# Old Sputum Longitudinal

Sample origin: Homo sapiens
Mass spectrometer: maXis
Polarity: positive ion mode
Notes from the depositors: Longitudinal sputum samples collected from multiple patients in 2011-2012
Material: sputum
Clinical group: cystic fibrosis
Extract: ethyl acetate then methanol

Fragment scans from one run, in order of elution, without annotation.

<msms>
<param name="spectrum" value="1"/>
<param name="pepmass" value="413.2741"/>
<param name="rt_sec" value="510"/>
<masses>301.1375 189.0096 302.1344 170.9971 339.2280 129.1242 158.0193 313.2065 131.0075 278.0638 281.1077 145.0897 172.0023 190.0165 149.1317 163.0062 237.7837 264.0618 124.9933 293.0674 208.0278 166.0547 235.0611 300.0498 353.1436 172.9863 280.0812 331.2126 334.9848 303.1833 328.3795 99.0410 299.1166 303.1318 353.1174 187.9807</masses>
<heights>100 68 44 43 23 21 20 20 19 19 18 17 17 17 17 17 17 17 16 16 16 16 15 15 15 15 14 14 14 14 14 14 14 14 13 13</heights>
</msms>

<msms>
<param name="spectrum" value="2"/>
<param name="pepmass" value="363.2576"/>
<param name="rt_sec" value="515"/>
<masses>149.0176 121.0223 121.0609 150.0200 210.1886 137.1259 272.9554 254.1380 283.2771 167.0949 359.2305 149.1270 151.0208 178.9910 184.0679 341.2338 345.2216 185.0897 241.0811 209.0106 294.2064 96.0796 148.8938 232.0300 174.1320 361.2707 307.2403 305.1758 182.9898 262.2837 230.9886</masses>
<heights>100 41 31 30 28 25 25 24 24 24 23 22 22 22 20 20 20 20 20 19 19 17 17 17 17 16 15 10 9 5 4</heights>
</msms>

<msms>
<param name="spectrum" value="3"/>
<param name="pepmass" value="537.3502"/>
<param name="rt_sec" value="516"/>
<masses>213.0724 535.3186 256.2580 204.1317 477.3145 236.1274 234.1070 254.1393 321.2055 357.2350 220.0897 206.1414 313.1906 243.2051 203.8653 262.1017 259.1710 331.2200 179.0607 535.5788 164.1403 424.2022 464.3455 149.0542 122.0701 174.1327 216.0909 248.1227 475.2983 185.0804 251.1168 455.2099 478.3206 124.9935 211.0554 253.1243</masses>
<heights>100 97 82 81 80 78 75 56 52 42 40 40 39 38 36 36 36 36 35 35 34 34 34 34 33 33 33 33 33 33 33 33 33 32 31 31</heights>
</msms>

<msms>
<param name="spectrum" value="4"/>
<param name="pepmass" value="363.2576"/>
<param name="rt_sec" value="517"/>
<masses>149.0166 149.0905 325.2614 233.0736 250.9384 286.1405 248.0723 341.2298 361.2091 170.8058 357.1520 68.9379 121.0193 300.2954 294.0869 319.1298 343.2320 292.1080 359.2342 150.0263 207.1680 269.1492 132.0939 96.0737 109.0913 189.1638 361.2847 268.3045 227.0564 317.2205 81.9605 325.2184 279.0768 123.1098 231.0732 323.2194</masses>
<heights>100 27 27 26 25 24 23 23 23 22 22 21 21 21 21 21 18 18 18 17 17 17 16 16 16 15 15 15 14 14 13 12 11 10 6 5</heights>
</msms>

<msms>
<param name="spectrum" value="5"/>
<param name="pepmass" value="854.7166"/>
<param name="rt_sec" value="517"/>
<masses>184.0686 463.3039 487.3604 486.3477 783.5618 477.3147 518.4858 464.2993 413.2670 851.6956 550.3787 643.3190 851.4944 643.2828 606.3914 186.0789 220.1751 397.3268 116.0761 339.2884 465.3094 519.1475 593.5556 379.1955 390.1837 792.5761 469.3078 496.2861 347.1168 685.2210 405.1923 437.3313 465.2437 852.6931 397.2064 851.6755</masses>
<heights>100 39 16 16 11 10 10 8 8 7 7 7 7 6 6 6 6 6 6 6 6 6 6 6 6 6 5 5 5 5 5 5 5 5 5 5</heights>
</msms>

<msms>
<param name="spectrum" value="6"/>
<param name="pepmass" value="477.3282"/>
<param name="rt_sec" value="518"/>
<masses>153.0485 365.1886 171.0591 305.1703 417.2946 154.0522 135.0361 125.0516 222.1084 474.3466 219.1680 306.1668 194.1085 172.0669 193.0412 189.0706 208.1340 335.1546 366.1973 349.0244 126.0634 281.1911 176.1064 129.0925 57.9355 273.1820 317.1671 353.1667 107.0443 405.1919 418.3005 82.9505 317.1352 425.7793 104.9908 136.0376</masses>
<heights>100 65 62 33 25 18 16 14 14 13 12 10 10 9 8 7 7 7 7 6 6 6 6 6 6 6 6 6 6 6 6 6 6 6 6 6</heights>
</msms>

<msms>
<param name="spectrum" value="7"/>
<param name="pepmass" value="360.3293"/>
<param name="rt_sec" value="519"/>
<masses>149.0162 265.2724 259.2410 323.2263 331.1578 197.0065 218.1602 295.1180 119.0791 307.2455 293.1049 160.9868 342.2282 341.2919 232.0691 341.2302 109.0891 276.2454 321.0908 357.9530 268.2978 282.0959</masses>
<heights>100 45 44 38 38 36 36 36 34 34 32 31 31 30 27 26 25 25 24 19 17 14</heights>
</msms>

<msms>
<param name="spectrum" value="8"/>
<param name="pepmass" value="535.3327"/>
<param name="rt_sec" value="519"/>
<masses>236.1289 211.0527 209.1197 475.3013 256.2800 256.2576 363.1720 313.2003 190.1254 191.1252 354.0153 52.0415 144.0617 154.9357 235.8182 204.1345 309.2789 264.2695 423.4180 354.1164 202.9399 464.3365 111.9483 227.1012 257.2747 234.1134 254.1320 263.9648 276.1180 320.2465 418.2388 423.2297 252.1169 321.1871 370.2603 532.3533</masses>
<heights>100 55 50 50 40 36 36 32 30 30 30 29 29 28 28 27 27 27 27 25 25 25 24 23 23 22 22 22 22 22 22 22 21 21 21 21</heights>
</msms>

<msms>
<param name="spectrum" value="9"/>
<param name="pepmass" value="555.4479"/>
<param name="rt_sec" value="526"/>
<masses>552.3564 236.1250 254.1355 553.3571 234.1034 492.3339 446.2462 167.0656 163.1105 237.1236 181.1159 206.1142 498.3480 422.0069 500.3852 179.0611 99.9480 190.1138 252.1201 480.3363 301.0675 392.2968 138.0490 174.2264 228.2270 305.9511 310.1589 95.0836 136.0794 171.1153 195.0533 215.0652 239.0433 179.1030 209.0708 255.1284</masses>
<heights>100 92 78 76 67 57 53 51 44 37 35 34 30 30 29 28 28 28 28 28 27 25 25 25 25 25 25 24 24 24 24 24 24 24 24 24</heights>
</msms>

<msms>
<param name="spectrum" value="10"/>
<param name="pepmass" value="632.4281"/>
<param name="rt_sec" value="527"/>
<masses>630.3978 308.1426 310.1599 575.3543 251.0875 241.1016 264.2636 325.1571 569.4313 370.2641 233.0734 542.2934 184.0715 223.0864 336.2313 490.1000 570.3951 302.0658 266.1450 573.3984 191.1362 306.1405 554.4042 191.0290 239.0924 309.1591 169.0395 211.0893 244.1923 256.1653 598.4120 257.1087 292.1442 317.1870 563.3547 224.0681</masses>
<heights>100 74 68 65 64 49 46 41 41 41 39 37 36 36 32 30 30 30 29 29 28 28 28 28 28 28 27 27 27 27 27 27 26 26 26 26</heights>
</msms>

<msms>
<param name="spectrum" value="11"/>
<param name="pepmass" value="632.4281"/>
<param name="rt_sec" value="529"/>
<masses>266.1343 630.3950 138.0489 629.4224 211.0912 251.0879 267.1389 248.1222 570.3773 572.3982 293.1701 520.2809 573.4026 518.1238 366.1344 326.1588 446.3303 325.1591 519.3148 307.1536 575.3453 168.0631 241.1033 398.2616 456.3176 489.1359 545.2839 577.3615 285.0139 460.2549 561.3340 346.1645 265.1363 561.3907 391.2727 248.7651</masses>
<heights>100 87 72 71 70 53 53 51 48 48 47 47 38 37 36 36 36 35 35 34 34 34 34 34 33 33 33 32 31 31 31 30 30 30 29 28</heights>
</msms>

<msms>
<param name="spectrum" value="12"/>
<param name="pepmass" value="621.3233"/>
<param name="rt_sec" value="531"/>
<masses>509.1811 279.1115 453.1202 510.1796 335.1708 271.2047 223.0485 215.1364 264.2598 280.1522 426.3150 260.1228 565.2493 297.1252 511.1906 238.9818 621.3184 454.1233 193.0445 241.0531 510.2510 289.1841 187.1034 213.1620 201.1273 252.0710 259.0682 236.1667 359.2454 159.0741 235.1222 245.0014 298.1636 321.3085 484.2468 239.2341</masses>
<heights>100 67 55 43 30 28 27 26 20 20 20 18 18 18 17 16 15 15 15 14 14 13 13 13 13 12 12 12 12 12 12 12 12 12 12 11</heights>
</msms>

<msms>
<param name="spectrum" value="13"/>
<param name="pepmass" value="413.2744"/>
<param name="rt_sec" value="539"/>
<masses>301.1370 189.0113 302.1447 170.9972 190.0133 331.2200 253.1940 313.3702 170.0009 200.9978 331.1729 411.3473 286.2385 191.1256 230.0403 335.0947 303.1428 375.0695 205.0745 209.0021 183.0276 197.9827 295.1151 308.1724 394.3136 141.9865 313.2047 345.2256 362.2008 178.9299 179.0656 102.9198 245.0267 256.2518 337.2067 191.1724</masses>
<heights>100 34 29 19 19 11 11 10 10 9 9 9 9 8 8 8 8 8 8 8 8 7 7 7 7 7 7 7 7 7 7 7 7 7 7 6</heights>
</msms>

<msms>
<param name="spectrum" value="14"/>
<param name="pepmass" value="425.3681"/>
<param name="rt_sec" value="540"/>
<masses>387.3401 135.1080 241.0380 306.6898 109.0955 136.9248 232.0393 115.9305 137.1330 198.9861 321.0629 255.0557 122.8760 246.0368 325.2044 185.0032 255.2273 228.9974 341.2228 423.2018 226.9817 241.1060 282.1032 161.9175 218.9931 276.1964 387.2814 147.9124 309.1266 323.2269 376.2804 264.0139 158.9940 205.0802 133.1686 324.1217</masses>
<heights>100 83 83 81 80 78 78 75 75 75 74 72 71 71 71 68 68 67 65 65 62 61 61 59 59 59 59 58 58 58 58 57 55 55 54 54</heights>
</msms>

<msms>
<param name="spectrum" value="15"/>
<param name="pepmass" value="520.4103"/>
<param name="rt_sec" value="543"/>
<masses>250.1393 278.1337 191.1028 251.1400 184.0673 408.2716 323.9317 232.7640 460.7061 297.1569 247.1895 296.1530 122.0892 149.0845 173.0886 249.2991 163.1094 209.1343 309.1998 252.7697 127.0662 208.0596 233.1496 135.1157 219.0989 235.1651 490.9819 131.1648 153.9518 230.1126 406.9684 409.2835 120.0735 130.1576 197.0262 252.0869</masses>
<heights>100 36 22 20 20 15 14 14 14 13 12 12 12 12 12 12 11 11 11 10 10 10 10 10 10 10 10 10 10 10 10 10 9 9 9 9</heights>
</msms>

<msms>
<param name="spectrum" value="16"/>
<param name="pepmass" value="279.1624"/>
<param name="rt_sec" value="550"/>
<masses>149.0189 160.9896 140.0067 150.0235 115.9605 244.0031 261.1445 261.1220 121.0238 248.1258 204.9776 146.0911 247.1114 165.9850 250.1576 132.0643 246.2365 178.9951 197.0012 206.9620 260.8456 277.1626</masses>
<heights>100 29 15 15 15 15 13 13 11 11 11 10 10 10 10 9 9 8 8 7 4 4</heights>
</msms>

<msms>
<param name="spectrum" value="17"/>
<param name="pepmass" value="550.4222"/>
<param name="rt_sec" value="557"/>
<masses>266.1362 248.1248 249.1294 202.1169 225.1197 439.3149 220.1326 355.2568 467.3816 133.0779 378.4017 267.1406 203.1210 337.2429 216.1013 179.1150 468.3857 97.1023 486.3533 250.1371 171.0753 83.0884 210.1771 456.2671 260.0523 338.2435 97.8566 115.0473 245.1105 283.2837 400.1420 197.1252 237.1125 267.1651 311.2876 105.0602</masses>
<heights>100 97 56 54 51 38 35 34 33 33 30 29 27 25 23 23 23 22 20 19 19 19 19 19 18 18 17 17 17 17 17 17 17 17 17 16</heights>
</msms>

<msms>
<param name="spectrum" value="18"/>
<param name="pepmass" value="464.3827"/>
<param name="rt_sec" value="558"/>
<masses>222.1063 176.0994 194.1143 204.0984 166.1168 264.2647 148.1092 167.1008 195.1541 225.0762 121.1016 106.0579 196.1114 285.0480 216.0557 122.0987 97.1023 292.3020 357.7465 365.2171 93.0594 131.0806 406.1021 364.2368 391.2772 212.1344 223.1103 430.4687 431.3112 121.9624 269.0058 279.0272 134.0886 168.1098 195.1169 384.1670</masses>
<heights>100 98 37 29 27 26 23 22 20 20 17 16 16 16 16 15 15 15 15 15 14 14 14 14 13 13 13 13 13 12 12 12 12 12 12 12</heights>
</msms>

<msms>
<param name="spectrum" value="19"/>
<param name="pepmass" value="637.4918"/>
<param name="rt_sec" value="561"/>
<masses>223.1395 381.2664 423.2845 465.3305 363.2585 577.4574 353.2054 424.2834 252.1201 466.3381 354.2061 307.1985 578.4584 335.1972 251.1369 579.4688 312.1541 382.2748 419.1061 553.4197 441.2876 554.4171 207.0582 367.2118 267.8972 396.7742 172.7981 283.1530 284.1561 555.4357 364.2616 133.0789 467.3265 173.0702 224.1517 274.1476</masses>
<heights>100 99 96 94 75 73 67 65 57 53 48 42 39 39 36 35 33 32 32 32 29 28 27 27 27 27 25 25 25 25 24 23 23 23 23 23</heights>
</msms>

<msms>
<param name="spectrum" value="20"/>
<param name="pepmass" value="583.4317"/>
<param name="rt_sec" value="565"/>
<masses>225.0712 207.0622 264.1197 253.0677 179.0668 209.0769 226.0733 281.1372 211.0545 163.0663 263.1205 519.3655 581.3934 180.0776 161.0048 176.1015 467.2804 151.0723 177.0797 358.2134 194.7652 197.0743 204.1324 257.2623 172.1190 184.0626 264.2628 365.2058 181.0415 191.1256 165.1205 572.4349 127.1425 178.8474 299.1378 141.0421</masses>
<heights>100 28 28 15 14 14 13 12 12 12 11 10 9 9 8 8 8 8 7 7 7 7 7 7 7 7 7 7 7 7 7 7 6 6 6 6</heights>
</msms>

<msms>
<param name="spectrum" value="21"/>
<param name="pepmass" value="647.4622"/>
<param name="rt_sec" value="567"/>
<masses>264.2645 279.0769 389.1980 334.2246 526.1475 323.1158 303.1772 284.1249 598.8849 530.1252 537.3184 109.0934 265.2662 407.2936 486.3552 507.4419 536.3193 645.5316 337.2759 631.3149 181.0384 561.3879 645.9049 162.0794 179.0655 189.1091 318.1248 207.0936 166.7915 451.2959 355.1846 237.0390 250.1385 313.2748 533.2769 631.5598</masses>
<heights>100 89 71 69 69 67 65 62 62 58 56 55 54 54 54 54 54 54 53 53 51 51 51 50 50 50 50 49 48 48 47 46 46 46 46 46</heights>
</msms>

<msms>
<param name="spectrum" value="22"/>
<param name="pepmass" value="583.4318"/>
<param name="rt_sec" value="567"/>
<masses>225.0708 207.0604 179.0650 211.0557 253.0628 193.0481 226.0727 197.0774 285.1323 181.0425 264.1161 163.0662 133.0606 267.1161 161.0500 254.0673 281.1314 193.1165 45.9603 208.0682 209.0776 153.0890 123.0767 177.0883 227.0883 180.0769 112.0201 249.1044 194.0605 265.1722 218.1105 264.2626 398.2511 469.4200 163.1297 257.1122</masses>
<heights>100 38 33 21 20 15 15 14 14 14 13 13 13 12 12 12 11 10 9 9 9 8 8 8 8 7 7 7 7 7 7 7 7 7 7 7</heights>
</msms>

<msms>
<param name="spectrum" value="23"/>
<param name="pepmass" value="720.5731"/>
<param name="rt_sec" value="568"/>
<masses>184.0685 185.0718 124.9912 683.2385 718.4417 718.4785 718.5655 538.5195 180.1561 658.4570 81.9281 340.1466 396.2119 90.8614 267.0872 300.2950 223.0600 376.2029 510.2829 578.4999 118.1604 176.8599 239.0526 577.5025 81.1071 156.9858 282.2658 442.3049 557.5339 183.0948 288.1128 197.1017 419.2449 560.2807 130.1505 580.3060</masses>
<heights>100 13 9 9 8 7 7 7 5 5 5 5 4 4 4 4 4 4 4 4 4 4 4 4 4 4 4 4 4 4 4 4 4 4 4 4</heights>
</msms>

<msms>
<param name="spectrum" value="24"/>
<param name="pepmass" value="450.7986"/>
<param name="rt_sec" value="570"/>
<masses>441.7784 369.7643 264.2621 219.1666 283.2703 432.7749 448.3706 449.2917 204.0243 442.2839 197.0122 365.3766 379.2653 405.1042 203.0138 127.0370 201.0033 445.3057 291.1601 381.0613 310.0470 265.2726 319.0232 321.0371 448.3192 236.1546 335.2146 338.2265 158.9877 211.2023 194.9958 363.0681 381.1506 213.0162 361.8144 386.9561</masses>
<heights>100 97 92 55 55 54 54 51 50 48 47 47 47 47 46 45 44 44 43 43 42 41 41 41 39 39 39 39 38 38 37 37 37 35 35 34</heights>
</msms>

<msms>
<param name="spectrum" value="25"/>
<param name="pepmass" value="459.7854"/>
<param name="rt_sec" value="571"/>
<masses>264.2649 236.9840 410.2220 282.2852 377.2495 176.0750 276.9969 286.1844 265.2747 256.0956 170.9463 356.2090 261.1187 309.1299 260.9837 284.0680 342.2266 219.1608 456.2631 196.0556 280.0051 379.7538 457.3439 282.2662 339.2040 305.0056 212.0504 246.1022 145.0396 184.0005 278.9939 280.9947 395.0762 298.9828 351.0237 425.2505</masses>
<heights>100 74 60 52 50 48 48 48 47 46 45 45 44 44 43 43 43 42 42 41 41 41 41 41 41 40 38 38 37 37 37 37 36 35 35 35</heights>
</msms>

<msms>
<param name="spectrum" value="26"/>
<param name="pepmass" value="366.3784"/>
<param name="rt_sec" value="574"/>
<masses>284.2907 264.2625 205.1939 97.0591 274.1366 135.1191 143.0099 95.0739 127.0325 236.7755 265.1753 341.2333 123.1119 350.2746 177.1536 324.3183 218.9133 336.3957 235.0215</masses>
<heights>100 47 29 27 27 24 22 20 20 20 20 20 19 18 17 16 11 9 8</heights>
</msms>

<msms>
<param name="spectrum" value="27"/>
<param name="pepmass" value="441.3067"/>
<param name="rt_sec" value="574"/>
<masses>315.1626 439.5131 209.1514 268.9990 302.0314 264.0490 340.8218 276.2323 212.0213 239.9886 393.3852 309.2696 209.0162 327.0579 229.0332 371.1300 81.9605 203.1215 374.2564 439.3472 371.2105 174.0111 312.7361 143.0099 313.3134 174.9651 311.1548 175.1415 173.1906</masses>
<heights>100 100 93 93 93 91 89 87 86 86 84 80 71 71 70 70 68 66 64 64 61 50 48 43 39 34 32 16 14</heights>
</msms>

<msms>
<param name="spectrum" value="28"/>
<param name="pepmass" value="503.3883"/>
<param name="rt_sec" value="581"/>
<masses>390.2614 278.1370 169.0424 391.2639 503.3926 170.0476 167.0290 331.1187 327.1843 137.0888 355.4062 231.1794 110.1162 372.2532 286.0568 462.5575 176.9686 217.1113 183.0465 337.8830 377.3154 181.0412 169.0657 143.0720 199.1012 260.1306 194.0551 195.0792 223.1315 329.1919 395.2228 110.9110 393.2082 427.1360 501.3382 241.0937</masses>
<heights>100 44 40 29 26 25 21 21 19 18 18 18 18 18 17 17 17 17 17 17 17 16 16 15 15 15 14 14 14 14 14 14 14 14 14 13</heights>
</msms>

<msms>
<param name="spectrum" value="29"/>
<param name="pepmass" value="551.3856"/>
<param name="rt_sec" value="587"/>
<masses>313.1750 311.1601 261.1795 263.1886 156.1342 251.0706 426.3134 115.9570 264.2624 455.3196 516.8063 129.0338 199.0897 380.4089 141.1601 206.1097 185.8916 503.2286 131.1010 312.1723 461.3978 311.2881 242.7860 103.0671 157.0779 254.2774 265.9534 280.2612 117.8340 256.2737 354.1315 437.2354 498.2290 548.4030 123.1163 287.7581</masses>
<heights>100 71 23 22 19 19 18 18 17 17 17 16 16 15 15 15 15 14 14 14 14 13 13 13 13 13 13 13 13 13 13 13 13 13 12 12</heights>
</msms>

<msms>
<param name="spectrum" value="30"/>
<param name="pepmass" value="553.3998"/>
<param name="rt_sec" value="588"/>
<masses>313.1756 311.1591 263.1935 314.1750 551.6316 550.6284 320.1540 503.3177 331.2049 551.4979 199.0251 115.1006 315.1719 395.2418 313.1055 345.3174 180.1719 219.1281 279.0069 551.3896 151.0378 261.1803 287.1239 207.0247 149.1269 279.1498 357.0652 426.2599 446.9737 550.6685 551.2375 370.4135 504.5191 447.2556 482.2654</masses>
<heights>100 53 22 18 13 13 10 10 10 10 9 9 9 9 8 8 8 8 8 8 7 7 7 7 7 7 7 7 7 7 7 6 6 6 6</heights>
</msms>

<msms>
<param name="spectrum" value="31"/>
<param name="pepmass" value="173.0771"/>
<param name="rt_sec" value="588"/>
<masses>159.0846 160.0939 156.0603 171.0937 155.0543 157.0779 158.0916 81.0909 120.0973 140.9379 115.0468 156.0820 144.0802 153.0815 145.0658 118.0598 129.0700 146.0572 162.0261 115.0216 129.0496 119.9687 159.9787 156.1790 143.0503 144.0444</masses>
<heights>100 55 49 44 40 35 33 27 25 25 24 24 23 23 20 18 18 18 17 16 15 11 10 9 8 4</heights>
</msms>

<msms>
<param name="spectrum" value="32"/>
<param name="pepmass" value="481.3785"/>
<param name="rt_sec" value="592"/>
<masses>263.1928 313.1805 264.1997 312.1719 202.1132 377.9294 444.8437 251.2346 303.9326 464.4370 391.3240 325.3366 451.2786 400.1060 407.8114 419.2771 209.1773 432.7912 340.1940 390.6985 376.2450 401.7791 479.1727 281.1979 275.9315 442.2459 318.2949 479.3077 283.2601 263.2349 436.6614 338.1201 448.4218 361.3450 479.0203 441.3886</masses>
<heights>100 47 26 25 20 20 20 19 19 19 19 18 18 18 18 18 16 16 15 15 14 14 14 13 13 13 12 12 12 10 9 8 6 6 6 6</heights>
</msms>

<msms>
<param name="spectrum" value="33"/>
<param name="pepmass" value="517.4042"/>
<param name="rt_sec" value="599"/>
<masses>104.9944 234.1533 182.0598 347.1171 325.2975 177.1035 227.1615 95.0779 97.0906 181.0465 205.1912 251.1371 365.1183 407.2371 189.1503 355.2822 514.3945 414.3102 367.1131 407.9365 175.0311</masses>
<heights>100 37 35 32 29 28 28 28 27 25 23 23 23 23 21 21 20 19 15 12 8</heights>
</msms>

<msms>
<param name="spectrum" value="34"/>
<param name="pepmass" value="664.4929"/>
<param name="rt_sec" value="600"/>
<masses>262.1389 448.3424 662.4999 350.2228 134.0840 554.3983 130.1539 256.2167 291.2010 440.2447 136.1064 235.0553 137.1075 355.0610 553.3895 653.0593 508.3793 575.6237 604.2870 423.2263 473.2384 123.0282 314.1806 556.3837 433.3175 266.0997 292.2306 551.3784 128.0257 509.3666 553.3491 661.4709 139.0783 273.1989 346.2095 548.3786</masses>
<heights>100 88 67 66 65 65 64 58 57 57 52 52 51 51 51 50 49 48 47 46 46 45 43 43 42 40 40 40 39 39 39 39 38 38 38 38</heights>
</msms>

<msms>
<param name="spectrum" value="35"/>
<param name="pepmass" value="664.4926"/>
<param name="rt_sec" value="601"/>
<masses>552.3556 662.4878 130.1529 553.3527 604.4481 133.0951 194.0771 334.1868 278.1304 385.1541 554.4078 266.1061 279.0786 313.1740 522.3847 551.4108 231.1580 299.0722 311.2884 367.3645 134.1092 216.1316 592.8966 380.3121 478.3329 607.4109 132.1579 137.1026 420.3169 205.1284 311.0743 548.4295 661.5311 136.1073 314.1875 448.3589</masses>
<heights>100 98 76 68 66 48 48 48 47 47 47 45 45 45 45 43 42 42 42 42 40 40 40 39 38 38 35 35 35 35 35 35 35 34 34 34</heights>
</msms>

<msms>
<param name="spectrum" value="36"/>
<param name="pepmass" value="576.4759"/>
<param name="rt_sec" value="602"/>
<masses>345.1989 574.5250 440.4023 104.9962 208.1281 153.0740 242.2188 365.1365 407.2808 289.1567 573.3477 277.2116 205.1537 463.3053 467.3351 385.3057 573.3954 287.1978 357.7909 513.3741 462.2883 271.9533 273.0569 325.3040 531.4077 252.1149 346.2124 123.0059 460.3637 516.4304 291.1935 532.4125 293.1898 570.0607 273.8069 574.1674</masses>
<heights>100 66 64 61 55 54 54 53 53 51 51 48 47 45 45 44 44 43 43 43 41 40 40 39 39 38 36 34 33 33 29 28 26 26 24 22</heights>
</msms>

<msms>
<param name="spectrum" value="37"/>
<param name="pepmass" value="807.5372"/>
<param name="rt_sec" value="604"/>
<masses>184.0678 374.1614 805.5076 279.0355 430.2165 392.1619 805.4918 436.2218 258.1499 311.1267 252.0994 273.2578 378.1848 338.1641 141.8393 272.1833 295.1215 362.1611 175.1204 331.1228 320.1706 431.8274 416.2152 804.5392 334.1662 492.3006 274.1596 627.5260 420.1494 473.2769 621.5101 336.1439 367.1660 553.3912 803.4902 294.1073</masses>
<heights>100 79 52 51 49 41 40 33 32 32 32 32 32 31 31 31 31 31 30 30 30 30 29 29 28 28 27 27 27 27 27 26 26 26 26 26</heights>
</msms>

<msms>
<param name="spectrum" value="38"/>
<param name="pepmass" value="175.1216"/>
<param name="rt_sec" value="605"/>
<masses>145.0661 160.0965 159.0860 158.0939 146.0790 119.0663 136.0843 134.0958 157.0683 107.0706 161.0958 175.1240 131.9341 147.0836 132.0621 117.0515 132.0872 152.1356 108.8671 145.1161 135.8407</masses>
<heights>100 89 67 44 30 28 27 26 25 24 23 20 20 20 18 18 17 17 16 6 4</heights>
</msms>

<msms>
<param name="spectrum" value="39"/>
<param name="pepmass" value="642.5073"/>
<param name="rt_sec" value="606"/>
<masses>253.0667 309.1310 229.0681 314.1891 163.0680 181.0829 181.0465 294.1725 341.1948 193.0472 207.0580 455.3670 587.4308 554.4035 426.3263 184.0567 135.0765 137.0538 255.0753 268.1824 111.1112 293.1736 306.1187 528.4276 164.0765 271.0689 564.5038 191.0651 296.1788 503.1624 113.0649 297.2730 323.1768 147.9849 291.1977 398.3209</masses>
<heights>100 59 33 25 23 23 22 21 21 19 19 17 17 17 15 15 15 15 15 15 14 14 14 14 13 13 13 13 13 13 13 13 13 12 12 12</heights>
</msms>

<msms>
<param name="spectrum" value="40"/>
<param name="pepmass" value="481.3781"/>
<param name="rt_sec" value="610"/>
<masses>263.1935 313.1779 264.1956 144.9868 213.2311 332.3830 97.1180 134.8244 312.1784 315.1757 169.0603 371.7896 155.0647 223.0509 315.3170 161.1309 265.2013 441.8321 133.0813 225.0343 196.7917 237.9557 477.4803 180.9527 314.1702 465.3767 313.7327 390.4038 312.3774 312.7327 264.9001 421.3289 263.8810</masses>
<heights>100 73 23 17 17 15 15 15 14 14 14 14 13 12 12 12 12 11 11 11 11 11 10 9 9 8 7 7 7 6 6 6 5</heights>
</msms>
